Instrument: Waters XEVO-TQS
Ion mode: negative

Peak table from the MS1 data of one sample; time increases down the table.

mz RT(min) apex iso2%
340.702 8.53 1.0e7 -
227.046 8.53 1.0e7 -
226.470 8.53 9.7e6 -
340.766 8.53 9.6e6 -
392.884 8.53 8.6e6 -
227.110 8.53 8.5e6 -
340.830 8.53 8.2e6 -
226.598 8.53 8.1e6 -
156.287 8.53 8.0e6 -
393.460 8.53 7.0e6 -
158.272 8.56 8.4e6 -
393.140 8.56 8.4e6 -
341.086 8.56 8.3e6 -
182.990 8.56 6.8e6 -
182.670 8.56 6.2e6 -
392.948 8.60 9.9e6 -
424.065 8.60 9.4e6 -
136.243 8.60 7.9e6 -
226.982 8.63 1.0e7 -
423.809 8.63 6.4e6 -
424.193 8.67 9.7e6 -
378.990 8.67 8.3e6 -
424.449 8.67 7.2e6 -
181.325 8.70 8.6e6 -
491.035 8.70 8.4e6 -
424.385 8.70 8.1e6 -
491.291 8.73 1.0e7 -
396.534 8.73 8.6e6 -
646.159 8.73 8.1e6 -
393.396 8.73 8.0e6 -
490.970 8.73 7.9e6 -
212.767 8.73 6.1e6 -
396.470 8.77 1.1e7 -
410.555 8.77 9.6e6 -
213.087 8.77 9.5e6 -
423.873 8.77 9.3e6 -
424.129 8.77 8.9e6 -
393.076 8.77 8.6e6 -
298.442 8.77 8.5e6 -
396.598 8.77 6.5e6 -
298.058 8.80 9.8e6 -
692.189 8.80 9.6e6 -
395.701 8.80 9.2e6 -
392.820 8.80 8.2e6 -
212.703 8.80 7.9e6 -
490.907 8.80 7.2e6 -
213.215 8.80 6.9e6 -
410.620 8.80 6.6e6 -
213.279 8.80 5.5e6 -
340.638 8.84 9.9e6 -
341.278 8.84 9.7e6 -
708.386 8.84 8.7e6 -
423.937 8.84 8.6e6 -
213.023 8.84 7.9e6 -
424.321 8.84 7.7e6 -
182.670 8.84 6.0e6 -
147.130 8.87 1.1e7 -
298.186 8.87 1.0e7 -
250.162 8.87 9.7e6 -
491.227 8.87 8.8e6 -
491.419 8.87 8.6e6 -
341.022 8.87 8.4e6 -
424.257 8.87 8.2e6 -
136.179 8.87 8.1e6 -
61.443 8.87 8.0e6 -
316.307 8.87 5.7e6 -
313.105 8.90 1.1e7 -
297.802 8.90 1.1e7 -
395.637 8.90 9.6e6 -
708.706 8.90 7.5e6 -
379.054 8.90 6.9e6 -
182.734 8.90 6.2e6 -
410.491 8.94 1.1e7 -
312.785 8.94 9.8e6 -
62.339 8.94 9.5e6 -
708.450 8.94 9.2e6 -
491.163 8.94 8.8e6 -
491.483 8.94 8.7e6 -
708.322 8.94 8.2e6 -
491.355 8.94 8.2e6 -
692.637 8.94 8.0e6 -
644.943 8.94 7.3e6 -
692.957 8.94 7.3e6 -
491.611 8.94 6.4e6 -
645.647 8.97 1.1e7 -
298.314 8.97 1.0e7 -
135.987 8.97 1.0e7 -
708.514 8.97 9.6e6 -
424.001 8.97 9.2e6 -
298.378 8.97 9.2e6 -
340.958 8.97 9.0e6 -
393.204 8.97 9.0e6 -
645.967 8.97 8.7e6 -
135.539 8.97 8.5e6 -
379.182 8.97 7.6e6 -
709.218 8.97 7.1e6 -
126.893 8.97 6.8e6 -
169.479 8.97 6.8e6 -
126.765 8.97 6.3e6 -
379.311 8.97 5.9e6 -
